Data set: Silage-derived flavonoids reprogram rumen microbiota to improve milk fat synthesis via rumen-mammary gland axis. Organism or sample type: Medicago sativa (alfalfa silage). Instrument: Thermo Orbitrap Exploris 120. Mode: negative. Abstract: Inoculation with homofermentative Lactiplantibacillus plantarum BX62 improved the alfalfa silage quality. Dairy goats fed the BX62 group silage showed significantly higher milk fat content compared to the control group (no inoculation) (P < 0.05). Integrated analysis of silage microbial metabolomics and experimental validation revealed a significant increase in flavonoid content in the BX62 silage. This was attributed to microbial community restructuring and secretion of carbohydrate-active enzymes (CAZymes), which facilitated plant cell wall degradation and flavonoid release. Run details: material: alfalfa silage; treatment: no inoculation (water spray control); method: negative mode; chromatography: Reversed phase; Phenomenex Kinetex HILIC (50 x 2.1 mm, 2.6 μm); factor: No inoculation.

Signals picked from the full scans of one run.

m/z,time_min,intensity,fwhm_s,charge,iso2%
181.0497,3.28,1.0e6,3,-,-
463.1806,3.28,1.7e6,3,-,-
670.3110,3.28,1.6e6,3,-,-
345.0602,3.28,1.5e6,3,-,-
534.2475,3.28,1.3e6,3,-,-
407.0972,3.29,2.1e6,3,-,-
593.1125,3.29,1.5e6,3,-,-
313.0704,3.30,5.6e6,3,1,-
114.0555,3.30,4.5e6,135,-,-
607.1645,3.30,3.4e6,4,1,-
278.1385,3.30,3.0e6,3,-,-
338.1959,3.30,3.0e6,3,-,-
267.1356,3.30,2.4e6,3,-,-
549.1227,3.30,1.9e6,4,-,-
213.1122,3.30,1.9e6,3,-,-
525.1382,3.30,1.6e6,3,-,-
495.7027,3.30,1.5e6,4,2,-
445.1488,3.30,1.3e6,3,-,-
531.2421,3.30,1.2e6,3,-,-
463.3259,3.30,1.2e6,2,-,-
313.1643,3.30,1.1e6,15,-,-
403.1952,3.30,9.7e5,12,-,-
943.1743,3.30,5.6e6,5,1,21
348.2023,3.30,3.4e6,3,1,-
125.0966,3.30,2.8e6,3,-,-
247.1538,3.30,2.8e6,3,-,-
268.0576,3.30,2.4e6,4,2,-
959.2066,3.30,1.5e6,6,-,-
303.2163,3.30,1.4e6,5,-,-
640.3009,3.30,1.3e6,4,2,-
422.1833,3.30,1.1e6,4,-,-
519.1995,3.30,9.8e5,9,-,-
661.2490,3.31,7.1e6,5,1,-
225.0429,3.31,4.5e6,11,-,-
399.0918,3.31,3.4e6,3,-,-
550.2505,3.31,1.7e6,3,2,-
138.0189,3.31,1.5e6,2,-,-
420.1677,3.31,1.1e6,6,-,-
632.3034,3.31,1.0e6,3,-,-
420.0861,3.31,1.0e6,2,-,-
